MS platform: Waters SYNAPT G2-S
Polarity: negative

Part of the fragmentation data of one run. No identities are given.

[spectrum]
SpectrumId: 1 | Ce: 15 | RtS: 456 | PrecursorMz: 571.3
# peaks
571.3; 100,
255.2; 54,
241.0; 22,
153.0; 22,
256.2; 9,
315.0; 5,
391.2; 4,
571.2; 3,
164.9; 2,
509.7; 2,
424.9; 2,
284.3; 2,
260.7; 2,
474.7; 2,
277.9; 1,
154.0; 1,
571.6; 1,
223.0; 1,
167.0; 1,
173.1; 1,
256.7; 1,
458.7; 1

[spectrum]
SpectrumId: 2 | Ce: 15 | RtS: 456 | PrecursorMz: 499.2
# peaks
153.0; 100,
315.2; 84,
497.4; 79,
450.7; 73,
499.3; 73,
292.2; 64,
499.2; 62,
170.2; 60,
346.9; 60,
294.8; 58,
64.6; 57,
433.2; 54,
233.8; 51,
347.6; 47,
294.8; 46,
80.0; 45,
153.0; 45,
297.2; 43,
317.9; 38,
416.8; 37,
200.5; 36,
374.2; 36

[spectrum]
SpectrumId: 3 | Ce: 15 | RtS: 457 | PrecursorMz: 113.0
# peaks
99.9; 100,
97.9; 11,
102.7; 3,
101.1; 3,
104.0; 3

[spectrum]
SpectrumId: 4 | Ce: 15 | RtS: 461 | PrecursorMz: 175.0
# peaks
103.0; 100,
101.9; 47,
56.4; 45,
159.9; 43,
136.0; 38,
95.1; 36,
113.7; 34,
100.4; 32,
139.5; 26

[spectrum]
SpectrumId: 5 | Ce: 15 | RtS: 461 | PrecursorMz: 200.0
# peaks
121.0; 100,
156.9; 99,
99.9; 43,
116.3; 40,
157.9; 31,
199.9; 31,
131.5; 29,
173.4; 21

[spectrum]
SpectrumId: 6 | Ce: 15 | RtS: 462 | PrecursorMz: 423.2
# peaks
227.1; 100,
183.1; 80,
343.0; 46,
138.9; 40,
356.8; 36,
262.8; 35,
291.2; 31,
129.9; 29,
236.8; 29,
247.1; 28,
423.0; 27,
404.8; 26,
309.1; 25,
326.1; 25,
182.1; 24,
276.0; 24,
358.9; 22,
242.9; 20,
360.8; 20,
374.9; 20,
81.5; 20,
328.0; 20

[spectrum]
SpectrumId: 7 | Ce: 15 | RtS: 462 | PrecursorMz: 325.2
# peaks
325.2; 100,
183.0; 89,
325.2; 30,
184.0; 17,
182.5; 12,
74.4; 7,
181.2; 7,
308.8; 6,
185.0; 6,
197.0; 5,
203.9; 5,
119.0; 5,
102.9; 5,
170.0; 5,
228.3; 5,
220.8; 4,
116.9; 4,
144.9; 4,
171.0; 4,
63.5; 4,
164.2; 4,
173.9; 4

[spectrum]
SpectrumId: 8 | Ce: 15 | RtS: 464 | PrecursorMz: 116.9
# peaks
99.9; 100,
116.9; 73,
52.6; 13,
100.9; 11,
55.3; 11,
76.1; 10,
68.9; 10,
70.2; 8,
50.3; 8,
55.3; 8,
78.8; 8,
56.3; 8,
80.6; 8,
110.3; 7,
83.5; 7,
114.0; 7,
79.0; 7,
102.0; 7,
81.2; 7,
72.1; 7,
50.7; 6,
54.1; 6

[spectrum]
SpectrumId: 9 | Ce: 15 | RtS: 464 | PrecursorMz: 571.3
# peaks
571.3; 100,
255.2; 59,
153.0; 19,
241.0; 17,
256.2; 14,
315.0; 5,
242.0; 4,
150.1; 4,
300.8; 3,
316.0; 3,
257.2; 3,
571.5; 3,
316.1; 3,
434.8; 2,
391.2; 2,
153.2; 2,
116.9; 2,
79.0; 2,
368.9; 2,
547.3; 2,
411.6; 2,
171.0; 1

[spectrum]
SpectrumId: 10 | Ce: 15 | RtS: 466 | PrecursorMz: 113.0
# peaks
99.9; 100,
97.9; 34,
100.0; 27,
98.5; 25,
100.0; 15,
99.0; 13,
81.6; 13,
93.3; 13

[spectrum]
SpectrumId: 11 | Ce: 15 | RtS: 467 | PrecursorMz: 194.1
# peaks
159.9; 100,
176.9; 90,
160.9; 54,
54.3; 51,
109.7; 32,
117.7; 29,
86.4; 29,
142.6; 28,
123.1; 27,
121.1; 26,
106.1; 26,
120.6; 25,
55.0; 25,
135.3; 25,
160.0; 24,
156.0; 23,
173.9; 23,
104.0; 22,
107.9; 22,
76.2; 21,
79.7; 20,
131.9; 20

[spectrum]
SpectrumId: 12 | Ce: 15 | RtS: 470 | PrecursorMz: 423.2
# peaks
121.0; 100,
423.2; 63,
343.0; 59,
423.0; 53,
265.8; 47,
227.1; 45,
336.3; 42,
174.9; 41,
119.1; 36,
133.0; 30,
183.1; 30,
227.1; 29,
230.9; 27,
175.9; 27,
228.9; 25,
265.0; 24,
377.3; 24,
223.0; 21,
251.1; 21,
423.0; 19,
159.2; 18,
327.2; 18
